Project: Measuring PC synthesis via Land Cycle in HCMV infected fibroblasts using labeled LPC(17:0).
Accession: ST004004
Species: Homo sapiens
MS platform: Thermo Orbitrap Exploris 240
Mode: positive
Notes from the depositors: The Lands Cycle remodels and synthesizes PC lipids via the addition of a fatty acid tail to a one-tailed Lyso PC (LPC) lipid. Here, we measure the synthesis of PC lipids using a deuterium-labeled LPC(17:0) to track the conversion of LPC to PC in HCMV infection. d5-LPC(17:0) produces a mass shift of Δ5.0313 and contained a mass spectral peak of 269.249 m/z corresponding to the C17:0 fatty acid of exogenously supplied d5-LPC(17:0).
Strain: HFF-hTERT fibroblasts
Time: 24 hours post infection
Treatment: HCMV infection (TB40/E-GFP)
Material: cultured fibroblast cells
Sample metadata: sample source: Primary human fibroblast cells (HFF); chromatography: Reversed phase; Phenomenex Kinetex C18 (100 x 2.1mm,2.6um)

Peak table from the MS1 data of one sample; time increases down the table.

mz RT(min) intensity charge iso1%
985.2053 2.40 5.5e4 - -
855.0185 2.40 4.7e4 - -
661.0863 2.41 3.1e5 1 45
768.9706 2.41 2.5e5 1 36
675.5076 2.41 1.8e5 - -
719.0446 2.41 1.8e5 - -
716.0358 2.41 9.7e4 - -
404.1245 2.41 8.6e4 - -
827.9321 2.41 6.7e4 - -
557.2783 2.43 1.0e5 - -
652.0603 2.43 6.7e4 - -
838.9729 2.43 4.7e4 - -
223.0636 2.44 7.7e4 - -
466.2587 2.44 7.6e4 - -
234.1619 2.44 6.9e4 - -
365.1647 2.45 1.1e5 - -
273.0909 2.45 9.8e4 - -
265.1460 2.45 6.9e4 - -
214.9176 2.45 6.2e4 - -
885.8909 2.45 5.7e4 - -
787.0315 2.47 8.3e4 - -
874.2538 2.47 7.7e4 - -
730.0766 2.47 5.3e4 - -
829.9290 2.47 5.2e4 - -
684.0930 2.48 1.6e5 - -
820.9126 2.48 5.6e4 - -
250.1858 2.48 5.4e4 - -
340.8636 2.48 4.6e4 - -
467.2275 2.50 1.2e5 1 35
427.1386 2.50 8.8e4 - -
395.2064 2.52 2.0e5 1 32
844.9900 2.52 5.8e4 - -
720.0478 2.54 6.9e4 - -
625.2362 2.54 6.5e4 - -
685.0964 2.54 6.2e4 - -
277.1797 2.55 1.6e5 - -
777.0028 2.56 8.2e4 - -
485.2574 2.58 4.1e5 1 16
732.5462 2.58 2.4e5 1 37
568.3480 2.59 7.0e4 - -
835.1835 2.60 2.4e5 1 48
324.1957 2.60 5.6e4 - -
489.2094 2.62 9.4e4 - -
914.3214 2.62 8.2e4 - -
719.0648 2.62 5.9e4 - -
1177.2478 2.62 5.3e4 - -
781.0146 2.63 4.7e4 - -
667.1030 2.65 1.8e5 1 44
299.1616 2.65 7.4e4 - -
357.1470 2.65 6.6e4 - -
602.1238 2.67 9.3e4 - -
390.1700 2.67 7.7e4 - -
327.0779 2.70 5.3e4 - -
957.4581 2.70 4.6e4 - -
518.2501 2.71 9.5e4 - -
940.4314 2.71 4.8e4 1 68
221.1172 2.73 1.1e5 - -
753.3272 2.84 5.0e4 2 84
201.2042 2.85 7.5e4 - -
283.0787 2.85 4.6e4 - -
790.5881 2.88 9.2e4 1 40
200.2009 2.89 3.6e5 - -
315.1954 2.91 5.2e4 - -
237.1849 2.95 8.5e4 - -
332.3311 2.97 4.8e4 - -
840.5669 2.99 6.2e4 - -
884.5931 2.99 4.7e4 - -
345.1849 3.04 1.5e5 1 28
796.5411 3.06 1.1e5 - -
709.4924 3.11 7.8e4 - -
259.1539 3.13 1.4e5 1 18
752.5150 3.13 1.3e5 1 45
462.3426 3.13 7.6e4 1 29
1022.2703 3.15 2.4e5 1 55
708.4890 3.15 1.9e5 - -
664.4630 3.15 1.8e5 1 43
301.1409 3.15 7.9e4 1 21
361.2221 3.17 4.4e5 1 20
621.4402 3.18 6.6e4 1 26
1027.2257 3.18 5.7e4 1 61
636.2075 3.19 1.1e5 - -
641.1628 3.19 4.6e4 1 32
399.2507 3.25 3.7e5 1 19
620.4368 3.25 1.7e5 - -
576.4106 3.25 1.5e5 1 35
371.1627 3.28 6.3e4 - -
637.2109 3.28 4.9e4 - -
532.3845 3.29 9.5e4 1 40
500.2772 3.40 4.7e4 - -
807.1315 3.70 5.0e4 - -
842.4522 3.74 4.7e4 1 58
404.2360 3.96 8.4e4 - -
505.3565 3.96 4.6e4 - -
426.2179 3.97 9.1e4 1 14
1214.3132 4.02 5.2e4 - -
425.2146 4.04 4.3e5 - -
403.2327 4.06 3.8e5 - -
329.1594 4.06 1.3e5 - -
494.3241 4.08 9.4e4 1 27
504.3531 4.13 1.5e5 - -
546.4000 4.13 4.8e4 - -
634.4522 4.14 5.1e4 - -
983.1993 4.17 5.7e5 1 53
302.3052 4.17 5.7e4 - -
678.4781 4.17 5.0e4 - -
590.4261 4.17 4.7e4 - -
568.3396 4.18 8.8e4 - -
522.3188 4.19 5.3e4 - -
402.3578 4.19 5.1e4 - -
548.2747 4.21 1.9e5 1 30
570.2566 4.21 9.8e4 - -
526.2928 4.22 3.9e5 1 32
546.2567 4.22 1.8e5 - -
385.2737 4.22 1.3e5 - -
385.1783 4.22 6.3e4 - -
524.2747 4.24 3.6e5 1 26
1173.2953 4.24 6.0e4 - -
828.2488 4.24 5.5e4 - -
1406.3556 4.24 5.0e4 1 85
1175.2417 4.25 2.2e5 1 59
372.3472 4.26 5.1e4 - -
1172.2927 4.28 1.7e5 - -
547.2600 4.28 6.0e4 - -
361.2737 4.29 1.6e5 1 25
386.2771 4.29 4.7e4 - -
544.3397 4.30 3.6e5 1 30
372.1594 4.30 1.2e5 1 18
520.3398 4.33 5.3e4 - -
296.2947 4.33 5.0e4 - -
389.2687 4.35 5.1e4 - -
600.4680 4.36 5.6e4 - -
576.2695 4.36 4.9e4 - -
644.4941 4.36 4.7e4 1 36
968.4837 4.37 2.3e5 1 56
530.2877 4.37 2.0e5 1 29
596.3346 4.37 5.8e4 - -
360.3624 4.37 4.8e4 - -
508.3397 4.39 1.2e5 1 43
574.2515 4.39 6.8e4 - -
572.3345 4.40 2.5e5 1 28
400.3421 4.40 2.5e5 1 23
316.1776 4.40 9.8e4 1 13
311.1794 4.40 8.7e4 1 30
554.2875 4.41 1.1e5 - -
552.2696 4.41 1.0e5 1 38
258.2701 4.41 5.6e4 - -
228.2321 4.43 2.0e5 1 20
556.4418 4.43 7.9e4 - -
572.2722 4.44 6.7e4 1 48
315.1743 4.45 4.0e5 - -
528.3084 4.45 2.0e5 1 46
550.2903 4.45 1.2e5 1 33
512.4157 4.45 5.8e4 - -
387.2894 4.47 8.8e4 1 28
570.3553 4.47 7.3e4 1 50
273.0909 4.50 5.7e4 - -
454.2928 4.50 5.3e4 - -
842.4517 4.51 5.5e4 - -
833.2040 4.52 6.1e4 - -
402.3942 4.52 5.0e4 - -
614.4834 4.54 8.3e4 - -
336.3260 4.54 5.9e4 - -
1362.3297 4.55 2.1e5 1 74
505.3117 4.55 8.1e4 - -
1367.2852 4.55 6.9e4 1 78
518.3216 4.55 6.4e4 1 37
285.2423 4.55 4.9e4 - -
426.3577 4.56 2.0e5 - -
828.2486 4.56 9.4e4 1 49
556.3031 4.56 5.6e4 - -
468.3894 4.56 4.7e4 - -
271.1056 4.58 1.1e5 - -
594.3764 4.58 1.1e5 1 32
501.3710 4.58 7.4e4 - -
580.3606 4.58 6.3e4 - -
325.2348 4.58 5.9e4 - -
804.4890 4.58 5.2e4 - -
504.3083 4.59 2.8e5 - -
546.3553 4.59 2.6e5 - -
1364.3366 4.59 8.0e4 - -
480.3084 4.61 3.6e5 1 26
608.3921 4.61 2.1e5 1 38
648.4231 4.61 1.9e5 - -
438.3788 4.61 1.8e5 - -
1555.3748 4.61 6.2e4 - -
598.3501 4.61 5.8e4 - -
524.3346 4.62 1.6e5 1 30
339.2892 4.62 1.3e5 1 22
270.0991 4.62 9.4e4 - -
239.0525 4.62 9.4e4 - -
524.3615 4.62 6.0e4 - -
906.2576 4.62 5.7e4 - -
254.0760 4.62 5.5e4 - -
547.3586 4.63 1.1e5 - -
240.0603 4.63 9.1e4 - -
363.2893 4.63 8.2e4 1 36
243.0638 4.63 7.0e4 - -
606.3763 4.63 6.9e4 - -
358.3679 4.65 2.1e5 1 31
226.0447 4.65 1.3e5 1 20
